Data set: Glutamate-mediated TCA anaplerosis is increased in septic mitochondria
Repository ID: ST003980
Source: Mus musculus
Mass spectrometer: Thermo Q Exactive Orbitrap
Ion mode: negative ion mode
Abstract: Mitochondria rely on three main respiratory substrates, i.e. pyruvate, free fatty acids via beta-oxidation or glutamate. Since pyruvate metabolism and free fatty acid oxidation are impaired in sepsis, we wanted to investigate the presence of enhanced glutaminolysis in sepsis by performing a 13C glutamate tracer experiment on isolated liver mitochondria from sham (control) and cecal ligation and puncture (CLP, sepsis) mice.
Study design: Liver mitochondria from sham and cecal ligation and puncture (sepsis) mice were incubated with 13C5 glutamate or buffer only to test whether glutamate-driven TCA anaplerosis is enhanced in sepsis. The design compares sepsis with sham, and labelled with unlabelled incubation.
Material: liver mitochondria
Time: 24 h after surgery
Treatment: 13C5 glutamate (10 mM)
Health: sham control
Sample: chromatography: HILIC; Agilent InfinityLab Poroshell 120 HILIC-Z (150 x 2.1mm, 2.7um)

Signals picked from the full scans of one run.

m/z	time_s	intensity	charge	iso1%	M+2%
309.208	1722	3.4e5	-	-	-
351.222	1722	2.8e5	-	-	-
283.193	1722	2.2e5	-	-	-
204.176	1722	5.7e5	1	21	-
479.315	1722	2.2e5	-	-	-
465.228	1722	2.1e5	-	-	-
255.242	1723	2.1e6	1	17	-
284.268	1724	4.7e6	-	-	-
302.235	1724	2.0e6	1	15	-
311.224	1724	5.7e5	1	22	-
298.203	1724	5.7e5	-	-	-
340.211	1724	4.8e5	-	-	-
112.972	1724	2.8e5	-	-	-
266.214	1724	2.5e5	-	-	-
255.199	1724	3.2e5	-	-	-
140.108	1725	4.4e5	-	-	-
842.794	1725	2.4e5	1	73	-
253.182	1725	2.2e5	-	-	-
539.506	1726	9.3e5	1	39	-
776.580	1726	6.5e5	-	-	-
130.944	1726	2.9e5	-	-	-
281.224	1726	2.8e5	-	-	-
647.583	1726	2.5e5	-	-	-
287.224	1726	2.5e5	-	-	-
811.675	1726	2.0e5	1	48	-
533.457	1726	3.2e6	1	33	7
313.239	1726	1.4e6	1	22	-
253.143	1726	4.5e5	1	19	-
437.327	1726	2.6e5	-	-	-
601.525	1727	3.9e5	1	49	-
265.130	1727	3.1e5	-	-	-
653.621	1727	3.1e5	-	-	-
774.564	1727	2.3e5	1	49	-
582.370	1728	2.6e5	-	-	-
255.241	1728	2.1e6	1	19	-
256.230	1728	5.5e5	-	-	-
252.198	1728	3.3e5	-	-	-
540.465	1728	3.2e5	1	40	-
414.360	1728	3.2e5	-	-	-
249.151	1729	2.4e6	1	16	-
248.167	1729	1.1e6	-	-	-
777.583	1729	3.2e5	-	-	-
192.140	1729	2.1e5	-	-	-
487.345	1729	3.6e5	1	47	-
615.460	1730	3.5e5	-	-	-
284.224	1730	3.1e5	-	-	-
291.161	1730	1.8e6	1	18	-
587.509	1730	1.2e6	-	-	-
371.329	1730	6.6e5	1	21	-
256.193	1730	4.7e5	1	19	-
256.231	1730	4.4e5	-	-	-
384.240	1730	4.2e5	-	-	-
323.221	1730	3.7e5	-	-	-
288.219	1730	3.0e5	-	-	-
305.250	1731	3.8e6	-	-	-
279.197	1732	6.1e5	1	20	-
529.449	1732	3.1e5	1	37	-
339.244	1732	2.2e5	-	-	-
212.166	1732	5.6e5	1	22	-
295.138	1732	5.6e5	1	18	-
255.342	1732	2.0e5	-	-	-
309.256	1733	1.1e6	-	-	-
588.513	1733	5.1e5	1	23	-
701.595	1733	2.3e5	1	54	-
498.291	1733	2.1e6	1	28	3
561.489	1734	4.3e5	1	47	-
258.241	1734	2.1e5	-	-	-
255.228	1734	3.3e6	-	-	-
310.259	1734	2.3e5	-	-	-
284.268	1735	4.9e6	-	-	-
452.280	1735	4.1e6	-	-	-
125.097	1735	7.7e5	-	-	-
99.926	1735	2.3e5	-	-	-
210.151	1736	4.0e6	-	-	-
317.140	1736	4.2e5	-	-	-
265.182	1736	2.2e5	-	-	-
220.171	1736	2.1e5	-	-	-
109.066	1736	2.0e5	-	-	-
115.921	1736	1.2e6	-	-	-
95.953	1736	4.0e5	-	-	-
750.565	1736	3.1e5	-	-	-
255.227	1737	2.3e6	-	-	-
194.119	1737	1.0e6	1	12	-
241.182	1737	8.1e5	1	18	-
297.113	1737	5.9e5	1	18	-
347.235	1737	3.0e6	1	20	-
409.309	1737	8.4e5	1	28	-
338.271	1737	5.6e5	1	23	-
337.287	1737	3.5e5	-	-	-
263.166	1737	2.5e5	-	-	-
538.450	1737	2.1e5	-	-	-
349.251	1739	2.2e5	-	-	-
283.138	1739	7.2e5	-	-	-
485.329	1739	2.1e5	-	-	-
506.327	1740	2.6e5	-	-	-
284.269	1741	4.1e6	-	-	-
358.261	1741	5.9e5	1	22	-
393.220	1741	2.6e5	-	-	-
371.329	1741	2.1e6	1	24	-
313.079	1741	7.0e5	1	25	16
